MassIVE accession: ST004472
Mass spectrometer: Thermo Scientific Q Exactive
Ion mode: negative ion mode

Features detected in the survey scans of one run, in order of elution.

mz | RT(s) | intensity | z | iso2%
111.025 | 249 | 4.2e4 | - | -
250.145 | 249 | 4.1e4 | - | -
185.154 | 250 | 1.9e5 | 1 | -
512.268 | 250 | 1.2e5 | 1 | -
249.088 | 250 | 1.1e5 | - | -
96.977 | 250 | 9.8e4 | - | -
223.028 | 250 | 9.1e4 | - | -
191.108 | 250 | 8.6e4 | - | -
187.107 | 250 | 8.3e4 | - | -
105.046 | 250 | 6.6e4 | - | -
339.927 | 250 | 6.5e4 | - | -
352.213 | 250 | 6.2e4 | - | -
206.001 | 250 | 5.9e4 | - | -
178.014 | 250 | 5.8e4 | - | -
418.325 | 250 | 5.3e4 | - | -
235.121 | 250 | 5.0e4 | - | -
180.030 | 250 | 5.0e4 | - | -
269.212 | 251 | 2.1e5 | 1 | -
158.124 | 251 | 2.0e5 | - | -
107.050 | 251 | 1.3e5 | - | -
191.979 | 251 | 1.2e5 | - | -
81.046 | 251 | 1.0e5 | - | -
108.022 | 251 | 9.5e4 | - | -
147.012 | 251 | 7.7e4 | - | -
391.288 | 251 | 7.4e4 | - | -
201.103 | 251 | 6.9e4 | - | -
124.984 | 251 | 6.6e4 | - | -
205.062 | 251 | 6.4e4 | - | -
161.108 | 251 | 6.3e4 | - | -
291.114 | 251 | 5.5e4 | - | -
287.104 | 251 | 5.4e4 | - | -
123.045 | 251 | 5.4e4 | - | -
313.078 | 251 | 5.1e4 | - | -
95.010 | 251 | 5.0e4 | - | -
120.057 | 251 | 4.4e4 | - | -
331.267 | 251 | 4.4e4 | - | -
159.056 | 253 | 3.7e5 | 1 | -
151.040 | 253 | 1.6e5 | - | -
98.949 | 253 | 9.1e4 | - | -
108.045 | 253 | 8.7e4 | - | -
253.144 | 253 | 8.3e4 | - | -
196.025 | 253 | 7.4e4 | - | -
293.016 | 253 | 6.6e4 | - | -
137.940 | 253 | 6.6e4 | - | -
215.082 | 253 | 6.6e4 | - | -
152.046 | 253 | 6.3e4 | - | -
331.094 | 253 | 6.0e4 | - | -
209.154 | 253 | 5.8e4 | - | -
309.171 | 253 | 4.0e4 | - | -
115.040 | 254 | 4.3e5 | - | -
333.091 | 254 | 4.3e5 | 1 | -
181.017 | 254 | 2.3e5 | - | -
135.945 | 254 | 1.5e5 | - | -
119.947 | 254 | 1.2e5 | - | -
200.093 | 254 | 1.2e5 | - | -
137.986 | 254 | 1.1e5 | - | -
99.009 | 254 | 1.0e5 | - | -
106.041 | 254 | 9.5e4 | - | -
312.908 | 254 | 8.8e4 | - | -
145.087 | 254 | 8.6e4 | - | -
381.192 | 254 | 7.2e4 | - | -
173.118 | 254 | 6.8e4 | - | -
156.067 | 254 | 6.4e4 | - | -
240.028 | 254 | 6.0e4 | - | -
289.102 | 254 | 5.8e4 | - | -
131.037 | 256 | 3.3e5 | - | -
173.072 | 256 | 2.5e5 | - | -
329.152 | 256 | 2.4e5 | 1 | 38
281.041 | 256 | 2.3e5 | - | -
131.069 | 256 | 2.3e5 | - | -
92.050 | 256 | 2.1e5 | - | -
165.055 | 256 | 2.0e5 | - | -
118.066 | 256 | 2.0e5 | - | -
118.030 | 256 | 1.9e5 | - | -
256.020 | 256 | 1.7e5 | - | -
92.928 | 256 | 1.7e5 | - | -
299.259 | 256 | 1.5e5 | - | -
187.054 | 256 | 1.3e5 | - | -
330.919 | 256 | 1.3e5 | - | -
94.925 | 256 | 1.2e5 | - | -
145.053 | 256 | 1.0e5 | - | -
128.999 | 256 | 9.2e4 | - | -
94.030 | 256 | 7.9e4 | - | -
122.976 | 256 | 7.4e4 | - | -
131.050 | 256 | 7.2e4 | - | -
167.020 | 256 | 6.4e4 | - | -
227.165 | 256 | 6.4e4 | - | -
160.043 | 256 | 6.3e4 | - | -
84.009 | 256 | 6.1e4 | - | -
141.046 | 256 | 6.0e4 | - | -
150.002 | 256 | 5.9e4 | - | -
241.181 | 256 | 5.7e4 | - | -
113.024 | 256 | 5.7e4 | - | -
97.965 | 256 | 5.6e4 | - | -
332.916 | 256 | 5.6e4 | - | -
173.004 | 256 | 5.1e4 | - | -
163.113 | 256 | 4.9e4 | - | -
158.028 | 256 | 4.5e4 | - | -
295.228 | 256 | 4.5e4 | - | -
269.088 | 256 | 4.3e4 | - | -
276.978 | 256 | 4.0e4 | - | -
93.034 | 257 | 4.3e5 | - | -
128.072 | 257 | 3.6e5 | - | -
155.082 | 257 | 3.3e5 | - | -
165.019 | 257 | 3.2e5 | - | -
162.019 | 257 | 3.0e5 | - | -
271.228 | 257 | 2.1e5 | - | -
84.020 | 257 | 1.8e5 | - | -
199.134 | 257 | 1.7e5 | - | -
221.104 | 257 | 1.5e5 | - | -
168.030 | 257 | 1.2e5 | - | -
189.067 | 257 | 1.2e5 | - | -
141.092 | 257 | 1.2e5 | - | -
213.150 | 257 | 1.1e5 | - | -
349.086 | 257 | 1.1e5 | - | -
227.028 | 257 | 9.8e4 | - | -
311.223 | 257 | 8.3e4 | - | -
208.044 | 257 | 8.0e4 | - | -
155.108 | 257 | 7.5e4 | - | -
117.054 | 257 | 6.7e4 | - | -
96.970 | 257 | 6.5e4 | - | -
163.015 | 257 | 6.3e4 | - | -
159.102 | 257 | 6.0e4 | - | -
200.119 | 257 | 5.6e4 | - | -
311.140 | 257 | 5.5e4 | - | -
185.082 | 257 | 5.4e4 | - | -
211.134 | 257 | 5.3e4 | - | -
183.102 | 257 | 4.8e4 | - | -
164.071 | 257 | 4.1e4 | - | -
235.181 | 259 | 4.1e5 | - | -
171.102 | 259 | 3.8e5 | - | -
183.041 | 259 | 3.2e5 | - | -
98.025 | 259 | 2.4e5 | - | -
255.171 | 259 | 2.0e5 | - | -
130.087 | 259 | 1.9e5 | - | -
255.052 | 259 | 1.9e5 | - | -
233.002 | 259 | 1.8e5 | - | -
218.093 | 259 | 1.7e5 | - | -
150.056 | 259 | 1.5e5 | - | -
132.045 | 259 | 1.3e5 | - | -
185.118 | 259 | 1.2e5 | - | -
125.035 | 259 | 1.0e5 | - | -
167.035 | 259 | 9.6e4 | - | -
185.035 | 259 | 7.6e4 | - | -
409.092 | 259 | 7.2e4 | - | -
127.076 | 259 | 7.1e4 | - | -
71.013 | 259 | 6.5e4 | - | -
203.046 | 259 | 6.4e4 | - | -
201.113 | 259 | 6.3e4 | - | -
176.035 | 259 | 6.2e4 | - | -
206.082 | 259 | 6.1e4 | - | -
178.051 | 259 | 5.7e4 | - | -
112.040 | 259 | 5.6e4 | - | -
147.032 | 259 | 5.5e4 | - | -
187.097 | 259 | 5.4e4 | - | -
157.050 | 259 | 5.3e4 | - | -
139.040 | 259 | 5.2e4 | - | -
198.041 | 259 | 5.1e4 | - | -
250.048 | 259 | 5.0e4 | - | -
88.004 | 259 | 4.9e4 | - | -
99.045 | 259 | 4.7e4 | - | -
192.030 | 259 | 4.6e4 | - | -
139.015 | 259 | 4.4e4 | - | -
137.035 | 259 | 4.4e4 | - | -
134.025 | 259 | 4.1e4 | - | -
87.045 | 260 | 4.3e5 | - | -
183.066 | 260 | 4.0e5 | 1 | -
247.120 | 260 | 3.9e5 | 1 | -
279.099 | 260 | 3.9e5 | - | -
267.090 | 260 | 3.6e5 | 1 | -
140.035 | 260 | 3.6e5 | - | -
170.046 | 260 | 3.4e5 | - | -
85.029 | 260 | 3.3e5 | - | -
184.051 | 260 | 3.2e5 | - | -
214.072 | 260 | 3.0e5 | - | -
195.089 | 260 | 2.6e5 | - | -
124.040 | 260 | 2.3e5 | - | -
196.061 | 260 | 2.3e5 | - | -
766.539 | 260 | 1.8e5 | 1 | -
215.015 | 260 | 1.7e5 | - | -
161.035 | 260 | 1.4e5 | - | -
324.135 | 260 | 1.3e5 | - | -
373.115 | 260 | 1.3e5 | - | -
157.087 | 260 | 9.8e4 | - | -
122.025 | 260 | 9.5e4 | - | -
330.109 | 260 | 8.6e4 | - | -
200.056 | 260 | 6.8e4 | - | -
126.019 | 260 | 6.1e4 | - | -
139.076 | 260 | 6.0e4 | - | -
171.066 | 260 | 5.1e4 | - | -
113.036 | 260 | 4.4e4 | - | -
165.078 | 261 | 2.6e5 | - | -
263.115 | 261 | 1.7e5 | - | -
137.083 | 261 | 9.6e4 | - | -
96.009 | 261 | 8.4e4 | - | -
261.034 | 261 | 8.2e4 | - | -
168.057 | 261 | 7.8e4 | - | -
212.068 | 261 | 7.5e4 | - | -
100.040 | 261 | 6.1e4 | - | -
297.134 | 261 | 4.9e4 | - | -
231.041 | 261 | 4.4e4 | - | -
436.111 | 261 | 4.1e4 | - | -
116.934 | 263 | 2.5e5 | - | -
146.908 | 263 | 5.9e4 | - | -
197.093 | 263 | 5.0e4 | - | -
336.898 | 264 | 1.1e5 | - | -
173.957 | 264 | 6.7e4 | - | -
232.925 | 264 | 6.0e4 | - | -
333.109 | 264 | 4.8e4 | - | -
86.025 | 266 | 2.4e5 | - | -
194.906 | 266 | 9.2e4 | - | -
868.606 | 266 | 8.3e4 | 1 | -
870.586 | 266 | 8.1e4 | 1 | -
255.089 | 266 | 7.3e4 | - | -
306.103 | 266 | 5.4e4 | - | -
279.092 | 266 | 5.3e4 | - | -
193.108 | 267 | 6.0e4 | - | -
842.555 | 269 | 6.6e4 | 1 | -
158.126 | 269 | 6.0e4 | - | -
287.079 | 269 | 6.0e4 | - | -
840.575 | 270 | 5.3e4 | 1 | -
172.061 | 272 | 7.0e4 | - | -
194.940 | 272 | 5.5e4 | - | -
251.097 | 272 | 4.2e4 | - | -
187.051 | 273 | 2.8e5 | 1 | -
295.087 | 273 | 6.4e4 | - | -
263.052 | 273 | 6.3e4 | - | -
257.925 | 273 | 4.2e4 | - | -
119.035 | 273 | 4.1e4 | - | -
181.062 | 275 | 3.8e5 | 1 | -
95.980 | 275 | 3.2e5 | - | -
96.977 | 275 | 2.3e5 | - | -
258.921 | 275 | 1.5e5 | - | -
198.954 | 275 | 1.3e5 | - | -
120.016 | 275 | 1.2e5 | - | -
159.009 | 275 | 6.8e4 | - | -
200.056 | 275 | 5.9e4 | - | -
232.979 | 275 | 5.1e4 | - | -
818.555 | 275 | 5.0e4 | 1 | -
816.575 | 275 | 4.4e4 | - | -
298.913 | 275 | 4.3e4 | - | -
154.947 | 276 | 3.5e5 | - | -
196.994 | 276 | 2.2e5 | - | -
78.986 | 276 | 1.2e5 | - | -
106.041 | 276 | 1.1e5 | - | -
276.932 | 276 | 1.1e5 | - | -
166.984 | 276 | 1.1e5 | - | -
222.991 | 276 | 7.2e4 | - | -
300.968 | 276 | 7.1e4 | - | -
134.973 | 276 | 5.9e4 | - | -
135.031 | 276 | 5.7e4 | - | -
130.931 | 276 | 5.6e4 | - | -
77.969 | 276 | 4.7e4 | - | -
99.006 | 278 | 1.3e5 | - | -
100.985 | 278 | 5.6e4 | - | -
96.985 | 278 | 4.9e4 | - | -
146.082 | 279 | 5.7e4 | - | -
174.955 | 280 | 4.5e4 | - | -
95.010 | 286 | 8.8e4 | - | -
278.000 | 286 | 6.2e4 | - | -
235.953 | 288 | 2.9e5 | - | -
158.124 | 288 | 7.2e4 | - | -
124.051 | 292 | 2.0e5 | - | -
176.983 | 294 | 5.2e4 | - | -
156.998 | 295 | 6.3e4 | - | -
115.004 | 297 | 5.3e4 | - | -
109.041 | 298 | 3.4e5 | 1 | -
158.126 | 298 | 5.3e4 | - | -
209.045 | 300 | 2.2e5 | - | -
168.066 | 300 | 7.4e4 | - | -
136.991 | 300 | 5.0e4 | - | -
105.989 | 300 | 4.7e4 | - | -
156.991 | 300 | 4.3e4 | - | -
205.062 | 301 | 3.0e5 | 1 | -
95.010 | 301 | 8.6e4 | - | -
136.040 | 306 | 1.5e5 | - | -
147.066 | 306 | 1.2e5 | - | -
193.072 | 306 | 6.8e4 | - | -
133.051 | 306 | 4.4e4 | - | -
207.089 | 306 | 4.2e4 | - | -
247.120 | 307 | 8.7e4 | - | -
156.001 | 307 | 8.6e4 | - | -
146.966 | 308 | 1.4e5 | - | -
121.944 | 308 | 5.2e4 | - | -
155.027 | 310 | 2.6e5 | - | -
119.947 | 310 | 1.5e5 | - | -
94.951 | 310 | 8.5e4 | - | -
74.962 | 310 | 5.4e4 | - | -
210.932 | 311 | 2.4e5 | - | -
157.024 | 311 | 7.8e4 | - | -
286.912 | 311 | 6.5e4 | - | -
398.120 | 311 | 4.3e4 | - | -
250.982 | 313 | 1.6e5 | - | -
221.104 | 313 | 1.0e5 | - | -
219.175 | 314 | 2.2e5 | - | -
110.025 | 314 | 8.2e4 | - | -
209.934 | 314 | 6.5e4 | - | -
184.061 | 316 | 1.1e5 | - | -
169.833 | 316 | 6.5e4 | - | -
252.979 | 316 | 5.8e4 | - | -
335.125 | 317 | 3.8e5 | 1 | -
371.101 | 317 | 2.6e5 | 1 | 27
223.029 | 317 | 1.5e5 | - | -
312.908 | 317 | 1.4e5 | 1 | 37
225.026 | 317 | 1.3e5 | - | -
327.077 | 317 | 1.3e5 | - | -
305.114 | 317 | 1.0e5 | 1 | -
206.082 | 317 | 8.5e4 | - | -
331.150 | 317 | 8.0e4 | - | -
80.965 | 317 | 7.2e4 | - | -
234.048 | 317 | 5.5e4 | - | -
330.156 | 317 | 5.0e4 | - | -
190.037 | 317 | 4.8e4 | - | -
166.051 | 319 | 7.1e4 | - | -
242.176 | 319 | 4.4e4 | - | -
150.886 | 319 | 4.4e4 | - | -
157.998 | 320 | 7.0e4 | - | -
152.884 | 322 | 4.5e4 | - | -
134.895 | 323 | 4.4e5 | - | -
128.999 | 323 | 3.0e5 | - | -
173.004 | 323 | 2.7e5 | - | -
276.978 | 323 | 2.5e5 | 1 | 35
130.996 | 323 | 2.1e5 | - | -
136.892 | 323 | 1.5e5 | - | -
98.967 | 323 | 1.1e5 | - | -
167.837 | 323 | 8.1e4 | - | -
135.895 | 323 | 5.4e4 | - | -
207.047 | 323 | 5.0e4 | - | -
227.023 | 323 | 4.2e4 | - | -
210.034 | 323 | 4.2e4 | - | -
97.965 | 325 | 6.0e4 | - | -
111.020 | 325 | 5.7e4 | - | -
275.982 | 325 | 5.6e4 | - | -
212.031 | 325 | 4.0e4 | - | -
96.970 | 326 | 2.7e5 | - | -
144.035 | 326 | 1.7e5 | - | -
146.032 | 326 | 1.1e5 | - | -
203.034 | 326 | 1.1e5 | - | -
337.071 | 326 | 4.6e4 | - | -
110.899 | 326 | 4.4e4 | - | -
330.919 | 328 | 3.7e5 | 1 | 34
329.923 | 328 | 7.9e4 | - | -
108.902 | 328 | 7.1e4 | - | -
283.084 | 328 | 5.3e4 | - | -
220.971 | 328 | 4.1e4 | - | -
174.964 | 329 | 4.3e4 | - | -
118.001 | 331 | 1.2e5 | - | -
116.004 | 334 | 1.8e5 | - | -
96.960 | 334 | 5.0e4 | - | -
169.007 | 337 | 9.7e4 | - | -
170.051 | 338 | 1.0e5 | - | -
226.004 | 338 | 5.6e4 | - | -
158.126 | 338 | 5.0e4 | - | -
171.056 | 341 | 1.8e5 | - | -
252.039 | 341 | 4.5e4 | - | -
172.048 | 343 | 6.9e4 | - | -
158.871 | 343 | 4.1e4 | - | -
257.068 | 346 | 1.8e5 | 1 | -
222.010 | 346 | 9.6e4 | - | -
171.004 | 346 | 8.1e4 | - | -
276.057 | 349 | 4.7e4 | - | -
157.998 | 349 | 4.1e4 | - | -
106.041 | 352 | 7.5e4 | - | -
224.007 | 353 | 1.2e5 | - | -
278.054 | 355 | 6.0e4 | - | -
235.120 | 359 | 4.2e4 | - | -
301.107 | 361 | 1.3e5 | - | -
333.109 | 361 | 8.3e4 | 1 | -
303.104 | 361 | 4.0e4 | - | -
335.125 | 371 | 1.8e5 | - | -
236.033 | 371 | 6.7e4 | - | -
371.101 | 373 | 1.2e5 | 1 | 38
225.051 | 386 | 5.2e4 | - | -
121.053 | 394 | 8.9e4 | - | -
640.333 | 394 | 4.4e4 | - | -
151.062 | 396 | 6.7e4 | - | -
123.064 | 396 | 5.6e4 | - | -
150.115 | 397 | 7.4e4 | - | -
227.087 | 400 | 1.3e5 | - | -
205.039 | 400 | 4.6e4 | - | -
236.105 | 401 | 2.4e5 | - | -
108.045 | 401 | 2.3e5 | - | -
136.040 | 401 | 6.4e4 | - | -
801.338 | 401 | 4.1e4 | - | -
293.016 | 403 | 4.0e4 | - | -
170.071 | 404 | 1.3e5 | - | -
169.064 | 404 | 7.9e4 | - | -
89.035 | 404 | 4.1e4 | - | -
207.044 | 406 | 1.4e5 | - | -
213.052 | 406 | 1.4e5 | - | -
182.057 | 406 | 8.6e4 | - | -
150.114 | 406 | 8.3e4 | - | -
360.120 | 406 | 7.5e4 | - | -
117.038 | 406 | 7.4e4 | - | -
204.136 | 406 | 5.9e4 | - | -
782.007 | 406 | 4.4e4 | - | -
218.053 | 406 | 4.1e4 | - | -
221.155 | 407 | 1.6e5 | - | -
203.042 | 407 | 1.3e5 | - | -
220.147 | 407 | 5.3e4 | - | -
